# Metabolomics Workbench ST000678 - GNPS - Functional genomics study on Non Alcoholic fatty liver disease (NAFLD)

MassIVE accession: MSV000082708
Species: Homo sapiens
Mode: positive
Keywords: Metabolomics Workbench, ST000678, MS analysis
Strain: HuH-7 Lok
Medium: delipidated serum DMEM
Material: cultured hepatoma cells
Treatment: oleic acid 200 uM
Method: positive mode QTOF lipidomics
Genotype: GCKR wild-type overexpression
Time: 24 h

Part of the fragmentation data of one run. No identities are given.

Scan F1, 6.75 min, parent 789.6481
184.073 100
185.076 52
186.078 39
787.085 9
187.080 5

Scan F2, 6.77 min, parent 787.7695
184.072 100
185.075 37
785.091 21
125.000 10
184.961 6
523.358 5
184.856 5
86.098 4

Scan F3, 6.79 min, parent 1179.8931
786.601 100
787.600 55
761.599 7
810.596 6
184.074 6
774.597 6
787.639 4

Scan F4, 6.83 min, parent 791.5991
606.550 100
650.520 37
651.532 29
748.496 16
605.549 10
184.073 9
186.078 5
628.537 5
786.601 4

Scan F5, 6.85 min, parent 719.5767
578.522 100
577.519 10

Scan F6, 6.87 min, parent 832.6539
774.600 100
832.652 38
184.074 13
604.539 9
745.555 8

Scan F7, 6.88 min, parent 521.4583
521.453 100
265.271 11
264.271 9
252.271 2
503.490 2
283.275 1
237.241 1
81.071 1
121.100 1
135.119 1
95.087 1
253.271 1
109.099 1
67.053 1

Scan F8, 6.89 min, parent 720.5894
720.581 100
579.524 55
184.073 20
578.520 7
577.516 6

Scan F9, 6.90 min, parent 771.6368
630.544 100
628.538 22
629.539 20
184.073 6
341.298 4

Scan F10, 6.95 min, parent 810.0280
184.073 100

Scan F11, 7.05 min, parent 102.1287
102.128 100
60.047 76
60.083 19

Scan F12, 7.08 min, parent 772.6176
631.557 100
630.555 19
629.551 13
184.073 11

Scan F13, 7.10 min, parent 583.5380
548.477 100
312.262 52
311.258 44
340.292 23
339.289 15
285.242 13
286.245 11
566.484 7
338.279 6
313.276 5
283.229 5
314.277 5

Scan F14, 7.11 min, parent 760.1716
184.073 100
619.554 15
618.554 9
185.076 6

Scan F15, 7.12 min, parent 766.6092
766.613 100
625.521 29
184.073 9
185.075 4
186.077 4
339.289 3
611.544 2
723.497 1

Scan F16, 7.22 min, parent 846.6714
788.616 100
846.664 25
184.073 10
705.576 9

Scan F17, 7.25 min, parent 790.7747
184.073 100
185.076 53
186.078 26
788.099 11
605.549 8
125.000 6

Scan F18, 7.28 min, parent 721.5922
580.538 100
579.534 11

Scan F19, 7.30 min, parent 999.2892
999.291 100
371.101 12
355.073 10
372.102 9
964.254 9
430.087 7
445.121 7
429.090 6
341.020 5
504.107 5
446.125 5
281.046 4
356.077 4
503.105 4

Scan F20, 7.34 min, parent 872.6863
814.631 100
872.680 25
184.074 10

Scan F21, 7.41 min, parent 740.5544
740.551 100
599.509 34
349.268 12
392.297 8
363.292 6
599.550 4
378.283 4
367.200 2
723.557 1

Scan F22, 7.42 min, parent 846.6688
705.581 100
788.615 91
184.073 9

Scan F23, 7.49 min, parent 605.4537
605.454 100
279.116 38
335.179 28
271.205 15
223.052 11
549.256 8
587.507 7
215.142 6
297.127 5
493.193 5
343.092 3
361.099 3
417.165 3
243.175 3

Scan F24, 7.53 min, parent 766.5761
766.567 100
625.516 41
361.274 14
406.308 8
339.288 3
484.283 2

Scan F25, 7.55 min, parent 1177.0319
610.541 100
575.502 36
584.524 28
1177.030 21
339.287 20
311.257 17
549.487 15
593.514 12
313.274 9

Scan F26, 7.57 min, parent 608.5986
339.290 100
573.487 66
552.334 26
496.270 26
309.242 19
591.501 12
313.274 10
341.305 10
440.205 8
495.270 8
311.260 6
439.205 5
551.324 4
337.270 4

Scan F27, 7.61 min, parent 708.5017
708.512 100
663.451 59
607.387 21
551.329 20
495.267 15
439.212 4

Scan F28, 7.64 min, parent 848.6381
707.595 100
790.630 46
184.073 7
421.368 6

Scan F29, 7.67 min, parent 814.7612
184.074 100
185.076 40
796.679 24
812.091 12
125.000 8

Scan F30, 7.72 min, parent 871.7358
813.683 100
184.073 14
686.614 8

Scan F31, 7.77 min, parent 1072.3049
1072.301 100
355.068 15
371.101 10
445.114 10
429.087 8
1037.260 6
503.114 5
281.047 5
266.994 3
341.010 3
341.029 3
665.455 3
1037.222 2
1037.290 2

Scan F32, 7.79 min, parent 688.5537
671.544 100
340.293 41
341.302 36
339.283 21
653.548 20
393.373 20
149.023 19
365.306 13
366.310 12
314.269 10
367.309 10
388.296 9
313.277 8
547.460 7

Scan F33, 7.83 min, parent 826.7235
685.601 100
808.667 64
184.074 34
646.612 24
815.692 20
628.595 20
815.718 12
683.600 9
684.615 7
816.708 7
684.595 6
262.256 6
778.612 5
264.267 5

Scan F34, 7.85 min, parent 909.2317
909.234 100
355.071 11
371.100 10
356.070 9
372.104 7
445.120 7
446.116 7
429.092 5
430.090 4
281.049 4
341.019 3
297.081 3
282.050 2
342.021 2

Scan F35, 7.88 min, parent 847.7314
789.681 100
662.614 33
184.073 16
830.688 7
788.565 7
668.646 6
706.587 5

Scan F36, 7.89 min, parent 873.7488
815.695 100
688.632 22
184.073 13

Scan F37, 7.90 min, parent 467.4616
309.280 100
327.292 54
265.253 41
247.242 19
135.117 4
121.101 4

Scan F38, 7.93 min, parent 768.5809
627.531 100
341.305 5

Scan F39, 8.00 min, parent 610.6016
575.501 100
339.289 48
311.260 33
313.275 19
341.306 11
593.521 8
337.275 7
355.070 5

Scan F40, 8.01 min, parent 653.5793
382.302 100
381.301 73
576.508 66
354.272 58
353.270 45
618.545 40
635.620 36
59.064 30
636.546 27
548.474 21
643.535 12
409.333 7
266.256 7
328.298 7

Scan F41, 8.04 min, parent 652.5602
652.556 100
381.301 36
353.268 20
617.539 14
575.504 12
634.633 10
328.291 6
635.553 6
547.472 5
327.290 4
355.282 3
329.297 3
314.276 3
409.337 2

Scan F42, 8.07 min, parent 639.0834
339.289 100
603.533 83
604.538 66
340.294 35
621.545 12
622.549 7
265.253 6
313.274 5

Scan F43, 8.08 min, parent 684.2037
684.200 100
429.088 29
341.017 19
355.070 12
221.084 5
281.053 3
207.032 3
266.999 2
400.986 2
147.065 1
295.102 1

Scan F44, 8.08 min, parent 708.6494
708.644 100
88.113 45
88.077 6
673.572 6
691.463 3
495.285 3
184.074 3
648.490 3
691.490 2
607.382 2
663.432 2
663.456 2

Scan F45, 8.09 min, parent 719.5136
719.513 100
659.485 43
321.210 31
578.521 4
377.234 4
320.195 2

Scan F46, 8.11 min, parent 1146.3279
1146.322 100
355.069 11
371.100 10
1111.291 10
429.089 10
445.122 7
836.175 5
835.670 4
503.109 4
341.018 3
281.053 3
651.148 2
835.167 1
577.120 1

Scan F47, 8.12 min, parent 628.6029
628.594 100
593.541 78
262.253 27
340.292 20
328.294 19
329.296 14
341.296 13
339.288 11
327.288 10
611.550 6
610.590 6
280.264 4

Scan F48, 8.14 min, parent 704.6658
704.661 100
59.063 9
184.072 6
628.604 3
669.479 2
646.629 2
687.482 1
644.504 1
585.341 1
185.075 1
563.499 1
262.258 1
702.424 1
380.278 1

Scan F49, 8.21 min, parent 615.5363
580.535 100
327.288 25
328.290 24
314.278 13
341.301 9
313.269 8
342.311 7
598.544 7
598.576 5

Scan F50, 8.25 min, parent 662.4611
341.304 100
339.289 58
645.545 53
627.528 46
361.274 20
287.236 18
363.290 11
269.227 10
289.254 7
203.180 7
271.244 5

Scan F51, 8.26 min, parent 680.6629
663.454 100
607.389 32
551.329 23
495.266 20
680.664 8
439.205 5

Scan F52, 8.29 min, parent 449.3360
449.337 100
59.063 56
428.836 19
428.335 7

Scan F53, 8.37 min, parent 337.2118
59.062 100
254.152 13
279.098 9
236.143 4

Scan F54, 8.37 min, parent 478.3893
88.114 100
478.386 81

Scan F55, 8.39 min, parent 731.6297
731.622 100
184.072 15
59.063 9
630.609 8
630.629 8
590.523 6
612.637 4
714.582 4
713.561 4
671.563 4
345.206 3
185.074 2
671.597 2
671.511 2

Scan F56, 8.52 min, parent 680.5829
680.589 100
663.453 64
409.332 37
381.300 35
575.504 31
607.392 21
645.571 16
551.328 14
495.267 12
663.576 11
342.308 7
378.311 5
603.534 5
343.311 5

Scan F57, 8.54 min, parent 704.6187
704.612 100
669.581 75
687.589 45
367.321 9
405.335 8
327.289 7
377.302 7
339.289 7
353.301 6
391.318 3

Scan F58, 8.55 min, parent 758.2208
758.219 100
281.051 18
503.107 15
429.087 10
341.016 8
355.070 6
415.035 5
221.085 4
147.065 2
207.032 2
326.964 1
184.071 1
266.998 1
295.103 1

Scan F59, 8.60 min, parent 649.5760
631.621 100
262.253 19
263.256 15
613.611 12
264.269 5
265.271 4

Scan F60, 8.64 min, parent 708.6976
708.697 100
59.063 10
650.644 3
603.523 3
663.453 2
410.334 2
607.625 2
411.335 1
645.630 1
408.322 1
632.633 1
409.336 1
607.395 1
551.321 1
